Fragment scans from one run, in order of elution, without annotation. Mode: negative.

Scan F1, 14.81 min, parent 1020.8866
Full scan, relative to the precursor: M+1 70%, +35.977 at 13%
M/Z|Relative intensity (%)
255.233|100
256.237|19
281.249|13
283.264|19
311.296|9
620.599|12
621.605|10
764.644|43
765.646|21
766.657|9
782.653|51
783.659|23
784.664|10
1020.882|37

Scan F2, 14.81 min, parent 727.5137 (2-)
M/Z|Relative intensity (%)
152.995|6
255.232|3
281.249|100
282.252|21
283.261|6
417.242|26
418.246|6
419.256|4
595.390|5
595.891|3
727.513|8
729.548|4
1173.778|6
1174.782|5

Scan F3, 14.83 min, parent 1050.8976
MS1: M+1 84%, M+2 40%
M/Z|Relative intensity (%)
113.024|4
161.045|2
255.233|6
369.338|5
632.602|10
633.603|6
794.654|47
795.658|29
796.659|10
798.651|2
812.665|48
813.668|29
814.672|10
1050.893|100

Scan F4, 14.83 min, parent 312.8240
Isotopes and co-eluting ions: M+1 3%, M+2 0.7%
M/Z|Relative intensity (%)
126.905|100
227.062|3
271.052|10

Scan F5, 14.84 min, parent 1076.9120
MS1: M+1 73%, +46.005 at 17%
M/Z|Relative intensity (%)
255.233|12
281.249|7
369.338|6
632.601|7
764.643|11
782.654|17
794.654|44
795.659|27
796.661|9
812.665|46
813.668|28
814.673|8
1020.885|47
1076.908|100

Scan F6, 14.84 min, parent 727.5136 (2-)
M/Z|Relative intensity (%)
152.995|6
255.232|2
281.249|100
282.253|20
283.261|5
417.242|28
418.246|6
419.256|3
595.388|4
595.890|3
727.513|9
729.547|3
1173.775|6
1174.777|5

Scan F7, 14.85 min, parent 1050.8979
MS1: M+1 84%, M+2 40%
M/Z|Relative intensity (%)
113.024|4
255.233|8
369.337|7
632.600|13
633.604|5
650.612|3
794.654|54
795.657|33
796.661|10
798.653|3
812.665|57
813.669|36
814.672|11
1050.893|100

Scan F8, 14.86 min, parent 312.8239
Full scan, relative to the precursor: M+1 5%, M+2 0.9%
M/Z|Relative intensity (%)
126.905|100
227.062|2
255.232|3
271.051|10

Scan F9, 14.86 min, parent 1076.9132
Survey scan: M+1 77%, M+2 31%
M/Z|Relative intensity (%)
255.233|8
281.249|10
369.338|6
632.601|10
764.642|11
782.653|14
794.655|52
795.658|33
796.661|10
812.664|56
813.669|35
814.670|12
1020.885|33
1076.910|100

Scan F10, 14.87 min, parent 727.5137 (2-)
M/Z|Relative intensity (%)
152.995|7
255.234|3
281.249|100
282.252|22
283.260|6
417.242|25
418.245|7
419.256|4
595.391|4
727.511|9
729.548|4
731.562|3
1173.776|6
1174.782|5

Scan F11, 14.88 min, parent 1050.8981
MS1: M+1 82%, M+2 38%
M/Z|Relative intensity (%)
113.024|6
255.233|9
269.249|4
369.338|7
632.601|15
633.605|6
794.654|60
795.657|38
796.660|14
797.667|4
812.665|65
813.669|38
814.673|14
1050.894|100

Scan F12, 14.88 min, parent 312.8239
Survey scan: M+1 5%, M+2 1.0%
M/Z|Relative intensity (%)
126.905|100
199.030|3
227.062|4
255.233|3
271.052|13

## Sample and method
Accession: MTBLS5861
